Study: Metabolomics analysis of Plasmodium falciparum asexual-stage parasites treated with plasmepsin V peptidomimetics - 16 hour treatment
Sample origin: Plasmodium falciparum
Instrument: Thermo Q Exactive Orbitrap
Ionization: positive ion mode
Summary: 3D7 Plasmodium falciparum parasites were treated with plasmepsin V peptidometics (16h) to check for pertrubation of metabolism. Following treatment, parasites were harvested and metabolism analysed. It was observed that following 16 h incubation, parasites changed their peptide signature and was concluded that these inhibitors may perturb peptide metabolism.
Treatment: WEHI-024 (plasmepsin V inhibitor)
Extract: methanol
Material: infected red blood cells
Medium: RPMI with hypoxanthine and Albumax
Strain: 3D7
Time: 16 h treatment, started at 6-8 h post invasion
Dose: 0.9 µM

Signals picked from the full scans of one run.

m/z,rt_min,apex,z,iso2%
452.358,14.68,8.3e4,-,-
251.164,14.68,7.7e4,-,-
340.829,14.68,3.8e4,-,-
244.201,14.70,1.1e5,-,-
176.882,14.70,4.6e4,-,-
498.400,14.70,3.8e4,-,-
92.044,14.70,3.6e4,-,-
147.107,14.71,1.2e5,-,-
194.084,14.71,8.7e4,-,-
302.898,14.71,4.4e4,-,-
145.097,14.71,4.1e4,-,-
130.063,14.73,2.0e5,-,-
144.982,14.73,1.7e5,-,-
340.314,14.73,5.2e4,-,-
358.163,14.74,1.2e5,-,-
130.012,14.74,1.1e5,-,-
293.145,14.76,1.0e5,-,-
160.180,14.76,9.9e4,-,-
422.900,14.76,9.9e4,-,-
195.079,14.76,9.6e4,-,-
340.216,14.78,1.3e5,-,-
100.112,14.78,1.2e5,-,-
302.564,14.78,9.0e4,-,-
168.005,14.78,8.7e4,-,-
224.986,14.78,7.1e4,-,-
247.166,14.78,5.1e4,-,-
131.117,14.78,3.2e4,-,-
212.084,14.79,6.4e4,-,-
85.028,14.79,3.2e4,-,-
260.944,14.81,1.8e5,-,-
462.850,14.81,1.0e5,-,-
171.076,14.81,9.2e4,-,-
677.658,14.81,5.4e4,-,-
360.899,14.81,4.3e4,-,-
167.022,14.82,2.8e5,-,-
130.041,14.82,2.3e5,-,-
85.048,14.82,1.1e5,-,-
130.090,14.82,9.9e4,-,-
599.401,14.82,5.0e4,-,-
722.768,14.82,4.8e4,-,-
322.944,14.82,4.7e4,-,-
329.005,14.82,4.1e4,-,-
331.755,14.84,1.5e5,-,-
131.047,14.84,1.3e5,-,-
409.153,14.84,1.3e5,-,-
413.790,14.84,9.7e4,-,-
679.570,14.84,5.0e4,-,-
351.250,14.84,4.8e4,-,-
578.697,14.85,9.9e4,-,-
340.225,14.85,9.4e4,-,-
456.351,14.85,7.8e4,-,-
434.075,14.85,4.0e4,-,-
209.165,14.87,1.2e5,-,-
739.654,14.87,4.6e4,-,-
151.096,14.89,7.6e4,-,-
303.878,14.90,9.9e4,-,-
373.233,14.90,8.6e4,-,-
147.119,14.92,1.2e5,-,-
847.646,14.92,1.0e5,-,-
462.348,14.92,6.5e4,-,-
849.646,14.92,3.3e4,-,-
285.240,14.93,7.2e4,-,-
347.868,14.93,6.7e4,-,-
682.518,14.93,4.9e4,-,-
90.055,14.93,3.2e4,-,-
209.956,14.95,2.1e5,-,-
173.021,14.95,1.3e5,-,-
245.061,14.95,1.2e5,-,-
251.164,14.95,7.4e4,-,-
447.825,14.95,7.1e4,-,-
130.966,14.95,5.8e4,-,-
747.691,14.97,7.7e4,-,-
173.081,14.97,5.4e4,-,-
247.912,14.98,1.6e5,-,-
172.000,14.98,1.6e5,-,-
250.118,14.98,1.2e5,-,-
357.282,14.98,9.4e4,-,-
285.155,14.98,8.1e4,-,-
453.277,14.98,6.9e4,-,-
489.115,14.98,6.5e4,-,-
431.072,14.98,6.3e4,-,-
385.823,14.98,6.1e4,-,-
647.735,14.98,5.9e4,-,-
157.074,14.98,5.0e4,-,-
749.692,14.98,4.9e4,-,-
349.766,15.00,1.0e5,-,-
212.074,15.00,6.6e4,-,-
199.169,15.00,5.8e4,-,-
383.217,15.00,5.7e4,-,-
227.152,15.00,5.0e4,-,-
238.092,15.00,4.6e4,-,-
176.869,15.00,3.5e4,-,-
245.186,15.01,5.7e4,-,-
188.103,15.01,4.1e4,-,-
87.044,15.03,1.2e5,-,-
203.114,15.03,5.9e4,-,-
230.247,15.03,3.6e4,-,-
163.075,15.03,3.2e4,-,-
336.047,15.05,1.5e5,-,-
246.116,15.06,8.4e4,-,-
150.027,15.06,5.7e4,-,-
558.721,15.06,4.5e4,-,-
209.068,15.06,3.9e4,-,-
86.060,15.08,5.6e4,-,-
212.116,15.08,4.2e4,-,-
375.199,15.08,3.4e4,-,-
258.118,15.09,7.1e4,-,-
302.565,15.09,5.0e4,3,-
116.034,15.11,8.7e4,-,-
408.885,15.11,4.7e4,-,-
244.165,15.13,1.6e5,-,-
318.176,15.13,4.3e4,-,-
128.070,15.13,3.7e4,-,-
246.928,15.14,9.3e4,-,-
708.751,15.14,4.1e4,-,-
526.722,15.14,3.7e4,-,-
346.884,15.16,4.6e4,-,-
342.265,15.16,4.5e4,-,-
212.043,15.16,4.3e4,-,-
746.707,15.16,3.6e4,-,-
134.064,15.17,1.5e5,-,-
87.055,15.17,1.0e5,-,-
146.165,15.17,7.7e4,-,-
378.214,15.17,6.1e4,-,-
229.088,15.17,5.6e4,-,-
122.081,15.17,5.3e4,-,-
298.813,15.17,4.8e4,-,-
210.970,15.17,4.7e4,-,-
199.169,15.17,4.5e4,-,-
158.154,15.17,3.7e4,-,-
566.427,15.17,3.0e4,-,-
614.654,15.19,6.3e4,-,-
608.087,15.19,5.1e4,-,-
212.079,15.19,4.3e4,-,-
236.180,15.19,3.7e4,-,-
607.700,15.19,3.5e4,-,-
205.082,15.19,3.1e4,-,-
503.948,15.21,3.7e4,-,-
249.053,15.21,3.2e4,-,-
243.107,15.22,8.0e4,-,-
194.084,15.22,4.7e4,-,-
296.116,15.22,4.1e4,-,-
216.868,15.22,3.9e4,-,-
516.697,15.24,5.5e4,-,-
860.586,15.24,4.3e4,-,-
745.609,15.24,3.3e4,-,-
465.992,15.25,7.9e4,-,-
393.311,15.25,4.4e4,-,-
341.193,15.25,4.2e4,-,-
596.676,15.25,4.0e4,-,-
429.039,15.25,3.8e4,-,-
527.720,15.25,3.8e4,-,-
212.135,15.25,3.7e4,-,-
927.544,15.25,3.4e4,-,-
227.138,15.25,3.2e4,-,-
269.194,15.27,3.1e4,-,-
281.063,15.29,2.8e5,-,-
301.008,15.29,6.2e4,-,-
707.654,15.29,5.6e4,-,-
627.676,15.29,5.4e4,-,-
715.609,15.29,3.8e4,-,-
195.065,15.29,3.8e4,-,-
815.696,15.29,3.7e4,-,-
428.036,15.30,2.5e5,-,-
300.204,15.30,6.9e4,-,-
327.008,15.30,5.0e4,-,-
216.063,15.30,4.6e4,-,-
294.206,15.30,3.7e4,-,-
338.964,15.30,3.3e4,-,-
263.052,15.32,1.2e5,-,-
908.564,15.32,6.0e4,-,-
827.587,15.32,5.6e4,-,-
157.170,15.32,5.3e4,-,-
1076.474,15.32,4.1e4,-,-
728.631,15.32,3.5e4,-,-
215.094,15.32,3.4e4,-,-
780.606,15.32,3.4e4,-,-
1008.520,15.33,4.5e4,-,-
278.063,15.35,6.5e4,-,-
857.588,15.35,6.2e4,-,-
336.949,15.35,5.9e4,-,-
349.054,15.35,5.3e4,-,-
714.611,15.35,5.0e4,-,-
387.247,15.35,4.4e4,-,-
350.266,15.35,3.5e4,-,-
261.037,15.35,3.3e4,-,-
492.302,15.37,1.5e5,-,-
378.214,15.37,1.1e5,-,-
298.993,15.37,9.1e4,-,-
243.026,15.37,7.9e4,-,-
273.073,15.37,5.8e4,-,-
657.677,15.37,5.8e4,-,-
493.299,15.37,5.7e4,-,-
193.142,15.37,3.5e4,-,-
272.233,15.37,3.3e4,-,-
790.632,15.37,3.3e4,-,-
104.107,15.37,3.2e4,-,-
387.010,15.37,3.1e4,-,-
96.928,15.38,1.6e5,-,-
414.742,15.38,1.1e5,-,-
846.566,15.38,4.3e4,-,-
889.588,15.38,3.7e4,-,-
151.032,15.38,3.1e4,-,-
557.722,15.40,4.6e4,-,-
828.585,15.40,4.2e4,-,-
1028.495,15.40,3.4e4,-,-
308.568,15.40,3.3e4,-,-
284.872,15.42,3.8e4,-,-
132.102,15.42,3.8e4,-,-
171.005,15.43,6.2e4,-,-
378.716,15.43,5.4e4,-,-
959.543,15.43,4.9e4,-,-
208.961,15.43,4.6e4,-,-
1007.520,15.43,3.3e4,-,-
590.610,15.43,3.2e4,-,-
726.631,15.45,5.0e4,-,-
347.085,15.45,4.8e4,-,-
1108.478,15.45,3.9e4,1,-
98.984,15.45,3.8e4,-,-
191.066,15.45,3.3e4,-,-
120.065,15.45,3.1e4,-,-
577.699,15.46,5.7e4,-,-
789.633,15.46,5.7e4,-,-
416.741,15.46,5.2e4,-,-
188.032,15.46,3.5e4,-,-
227.199,15.48,6.2e4,-,-
696.631,15.48,4.0e4,-,-
309.129,15.48,3.6e4,-,-
210.149,15.48,3.6e4,-,-
1014.479,15.48,3.3e4,-,-
213.177,15.48,3.1e4,-,-
246.917,15.50,7.2e4,-,-
453.410,15.50,6.4e4,-,-
212.116,15.50,4.5e4,-,-
196.133,15.50,3.3e4,-,-
714.613,15.51,6.0e4,-,-
645.655,15.51,4.9e4,-,-
816.566,15.51,4.0e4,-,-
552.654,15.51,4.0e4,-,-
187.000,15.53,9.8e4,-,-
478.742,15.53,9.5e4,-,-
166.071,15.53,5.1e4,-,-
302.565,15.53,4.7e4,-,-
142.026,15.53,3.7e4,-,-
131.034,15.53,3.6e4,-,-
360.238,15.54,1.4e5,-,-
300.204,15.54,7.0e4,-,-
659.676,15.54,4.6e4,-,-
250.843,15.54,3.8e4,-,-
454.848,15.54,3.1e4,-,-
96.928,15.56,1.8e5,-,-
177.106,15.56,1.7e5,1,-
540.742,15.56,9.4e4,-,-
514.700,15.56,6.3e4,-,-
462.349,15.56,5.4e4,-,-
392.287,15.56,5.3e4,-,-
642.696,15.56,5.0e4,-,-
398.324,15.56,4.1e4,-,-
113.071,15.56,3.8e4,-,-
340.828,15.59,9.8e4,-,-
627.676,15.59,7.0e4,-,-
180.871,15.59,6.2e4,-,-
859.589,15.59,5.7e4,1,-
877.566,15.59,5.3e4,-,-
140.917,15.59,5.0e4,-,-
365.084,15.59,4.0e4,-,-
381.078,15.59,3.6e4,-,-
347.166,15.61,1.7e5,1,-
278.080,15.61,1.7e5,-,-
349.766,15.61,7.1e4,-,-
958.541,15.61,5.5e4,-,-
416.741,15.61,5.5e4,-,-
212.074,15.61,4.1e4,-,-
689.675,15.61,4.1e4,-,-
438.788,15.62,2.3e5,-,-
740.654,15.62,1.2e5,-,-
146.980,15.62,8.5e4,-,-
219.917,15.62,6.9e4,-,-
340.328,15.62,5.8e4,-,-
194.877,15.62,4.9e4,-,-
340.203,15.62,4.7e4,-,-
453.448,15.62,4.0e4,-,-
175.119,15.62,3.7e4,-,-
681.740,15.62,3.2e4,-,-
909.563,15.64,4.7e4,-,-
608.699,15.64,4.6e4,-,-
688.677,15.64,3.4e4,-,-
742.651,15.64,3.1e4,-,-
576.699,15.66,1.6e5,-,-
181.961,15.66,1.1e5,-,-
658.677,15.66,7.6e4,-,-
144.006,15.66,7.1e4,-,-
907.569,15.66,6.0e4,-,-
646.654,15.66,5.4e4,-,-
163.075,15.66,3.4e4,-,-
319.873,15.66,3.4e4,-,-
476.743,15.67,2.0e5,-,-
538.744,15.67,1.6e5,-,-
234.840,15.67,1.3e5,-,-
452.699,15.67,9.0e4,-,-
616.653,15.67,4.6e4,-,-
332.788,15.67,3.5e4,-,-
888.587,15.67,3.4e4,-,-
284.171,15.69,1.1e5,-,-
1078.474,15.69,4.6e4,-,-
889.587,15.69,4.2e4,-,-
977.520,15.69,3.5e4,-,-
938.567,15.70,7.8e4,1,-
959.543,15.70,4.5e4,-,-
928.544,15.70,4.5e4,-,-
472.822,15.70,3.2e4,-,-
676.655,15.72,1.8e5,-,-
878.565,15.72,9.7e4,-,-
808.611,15.72,7.3e4,-,-
857.589,15.72,5.2e4,-,-
807.610,15.72,5.0e4,-,-
826.588,15.72,3.9e4,-,-
979.521,15.72,3.6e4,-,-
255.062,15.72,3.5e4,-,-
1109.475,15.72,3.4e4,-,-
880.562,15.72,3.2e4,-,-
738.656,15.74,2.4e5,1,-
678.653,15.74,1.3e5,-,-
876.568,15.74,1.3e5,-,-
626.677,15.74,6.6e4,-,-
595.678,15.74,5.8e4,-,-
828.586,15.74,4.4e4,-,-
989.543,15.74,4.3e4,-,-
1007.524,15.74,3.7e4,-,-
527.720,15.74,3.6e4,-,-
780.606,15.74,3.6e4,-,-
680.650,15.74,3.5e4,-,-
1089.497,15.74,3.3e4,-,-
96.928,15.75,1.8e5,-,-
840.609,15.75,1.4e5,-,-
370.753,15.75,1.3e5,-,-
1040.519,15.75,5.5e4,-,-
728.631,15.75,4.7e4,-,-
607.700,15.75,4.1e4,-,-
682.519,15.75,3.4e4,-,-
338.832,15.77,2.8e5,-,-
776.612,15.77,1.5e5,1,73
440.787,15.77,1.0e5,-,-
758.631,15.77,8.8e4,1,37
372.751,15.77,8.0e4,-,-
757.632,15.77,6.8e4,-,-
454.698,15.77,6.3e4,-,-
709.653,15.77,6.2e4,-,-
1076.475,15.77,5.8e4,-,-
546.701,15.77,3.5e4,-,-
138.919,15.78,2.2e5,-,-
309.058,15.78,1.6e5,-,-
204.006,15.78,8.9e4,-,-
940.564,15.78,8.3e4,-,-
858.588,15.78,7.9e4,-,-
842.607,15.78,4.6e4,-,-
472.322,15.78,4.4e4,-,-
421.173,15.78,4.3e4,-,-
628.676,15.78,4.2e4,-,-
199.169,15.78,4.1e4,-,-
716.611,15.78,3.5e4,-,-
265.885,15.78,3.4e4,-,-
236.180,15.78,3.2e4,-,-
838.611,15.80,1.8e5,1,-
378.785,15.80,1.5e5,-,-
976.521,15.80,6.6e4,-,-
809.610,15.80,6.2e4,-,-
657.677,15.80,6.1e4,-,-
788.631,15.80,5.3e4,-,-
916.522,15.80,5.3e4,-,-
790.630,15.80,3.7e4,-,-
1010.516,15.80,3.4e4,-,-
1108.479,15.80,3.4e4,-,-
1127.451,15.80,3.3e4,-,-
660.678,15.80,3.1e4,-,-
717.465,15.81,2.5e5,1,19
708.654,15.81,8.9e4,-,-
238.875,15.81,8.0e4,-,-
978.522,15.81,7.3e4,-,-
677.656,15.81,6.9e4,-,-
1016.478,15.81,3.2e4,-,-
265.131,15.83,2.0e5,1,-
278.829,15.83,1.5e5,-,-
727.632,15.83,6.4e4,-,-
1008.518,15.83,5.8e4,-,-
340.315,15.83,5.0e4,-,-
360.739,15.83,4.7e4,-,-
557.721,15.83,4.6e4,-,-
227.152,15.83,4.5e4,-,-
290.004,15.83,3.9e4,-,-
1027.502,15.83,3.8e4,-,-
1077.480,15.83,3.5e4,-,-
185.117,15.83,3.3e4,-,-
316.785,15.85,1.3e5,-,-
333.145,15.85,1.0e5,-,-
827.591,15.85,6.2e4,-,-
526.723,15.85,3.9e4,-,-
372.249,15.85,3.8e4,-,-
796.592,15.85,3.6e4,-,-
996.503,15.85,3.6e4,-,-
